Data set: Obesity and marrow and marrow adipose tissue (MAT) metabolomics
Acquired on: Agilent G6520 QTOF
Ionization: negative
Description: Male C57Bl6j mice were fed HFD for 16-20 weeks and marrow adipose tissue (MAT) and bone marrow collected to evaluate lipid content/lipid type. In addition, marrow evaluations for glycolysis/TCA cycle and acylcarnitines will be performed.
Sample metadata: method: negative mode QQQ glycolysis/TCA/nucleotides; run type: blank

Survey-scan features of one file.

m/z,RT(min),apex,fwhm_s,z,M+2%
297.824,23.46,1.2e3,12,-,-
170.834,23.46,1.1e3,7,-,-
219.846,23.46,9.6e2,5,-,-
299.822,23.46,9.1e2,7,-,-
158.847,23.46,5.9e2,6,-,-
490.279,23.51,6.1e2,13,-,-
268.904,23.52,7.7e2,10,-,-
332.915,23.52,6.3e2,16,-,-
407.279,23.54,1.2e3,7,1,-
191.019,23.54,6.7e2,17,-,-
407.284,23.56,1.2e3,11,1,-
198.958,23.56,7.9e2,16,-,-
281.249,23.56,7.0e2,6,-,-
501.266,23.57,7.5e2,42,-,-
346.877,23.57,6.8e2,39,-,-
337.898,23.59,1.1e3,8,-,-
442.870,23.59,6.8e2,15,-,-
136.937,23.61,6.3e2,12,-,-
230.916,23.61,5.9e2,10,-,-
314.907,23.62,1.0e3,43,-,-
504.295,23.62,6.9e2,8,-,-
395.873,23.62,5.8e2,13,-,-
470.256,23.62,5.5e2,14,-,-
515.286,23.64,5.5e2,23,-,-
313.909,23.66,9.3e2,11,-,-
444.243,23.66,8.9e2,15,-,-
155.947,23.66,6.4e2,22,-,-
352.859,23.67,7.9e2,16,-,-
299.820,23.72,8.8e2,10,-,-
268.902,23.76,8.2e2,7,-,-
259.921,23.76,7.5e2,22,-,-
473.265,23.76,5.5e2,15,-,-
284.268,23.77,9.6e2,6,-,-
337.902,23.77,9.4e2,14,-,-
325.019,23.77,8.8e2,5,-,-
136.937,23.77,6.0e2,7,-,-
156.947,23.79,6.0e2,18,-,-
444.237,23.81,7.0e2,8,-,-
221.844,23.86,6.2e2,5,-,-
170.834,23.87,1.0e3,6,-,-
154.999,23.87,6.3e2,5,-,-
172.832,23.91,1.0e3,6,-,-
311.908,23.96,1.2e3,18,-,-
488.286,23.96,1.1e3,17,-,-
338.897,23.96,7.2e2,7,-,-
293.893,23.96,6.3e2,15,-,-
276.934,23.96,5.6e2,40,-,-
433.298,23.97,1.2e3,15,-,-
209.935,23.97,1.1e3,10,-,-
249.033,23.97,1.1e3,8,-,-
407.282,23.97,9.5e2,18,-,-
313.907,23.97,6.8e2,21,-,-
473.271,23.97,5.8e2,14,-,-
365.891,23.99,6.6e2,16,-,-
442.868,23.99,6.0e2,16,-,-
504.300,24.01,5.5e2,7,-,-
294.889,24.02,7.6e2,16,-,-
325.024,24.02,7.2e2,11,-,-
290.911,24.02,6.5e2,19,-,-
259.921,24.04,6.0e2,9,-,-
136.937,24.04,5.8e2,24,-,-
257.925,24.06,7.6e2,44,-,-
128.036,24.07,1.3e3,17,-,-
176.045,24.10,8.5e2,20,-,-
155.947,24.10,6.8e2,16,-,-
293.890,24.10,5.8e2,14,-,-
255.823,24.20,8.7e2,7,-,-
257.820,24.20,8.2e2,7,-,-
168.835,24.20,7.0e2,7,-,-
174.831,24.20,5.4e2,6,-,-
172.831,24.22,9.1e2,7,-,-
297.824,24.27,9.5e2,7,-,-
198.955,24.27,7.8e2,39,-,-
352.860,24.30,6.0e2,12,-,-
313.912,24.30,5.6e2,8,-,-
325.018,24.32,7.2e2,16,-,-
294.890,24.32,6.9e2,14,-,-
397.864,24.32,6.7e2,19,-,-
370.870,24.34,1.3e3,14,-,-
504.297,24.34,5.6e2,13,-,-
130.992,24.35,6.6e2,9,-,-
463.268,24.37,1.0e3,23,-,-
119.026,24.39,6.8e2,7,-,-
290.905,24.39,6.4e2,13,-,-
256.239,24.39,6.2e2,8,-,-
513.297,24.39,5.9e2,4,-,-
289.910,24.40,7.8e2,15,-,-
174.958,24.42,1.0e3,7,-,-
365.892,24.42,6.1e2,20,-,-
314.908,24.45,8.7e2,45,-,-
337.899,24.45,8.1e2,14,-,-
257.926,24.45,6.2e2,20,-,-
59.015,24.52,1.3e3,5,-,-
489.281,24.57,8.8e2,17,-,-
313.907,24.57,5.7e2,8,-,-
287.914,24.59,1.2e3,6,-,-
337.901,24.59,8.8e2,22,-,-
433.296,24.60,8.5e2,7,-,-
293.890,24.60,5.9e2,11,-,-
474.849,24.72,6.0e2,10,-,-
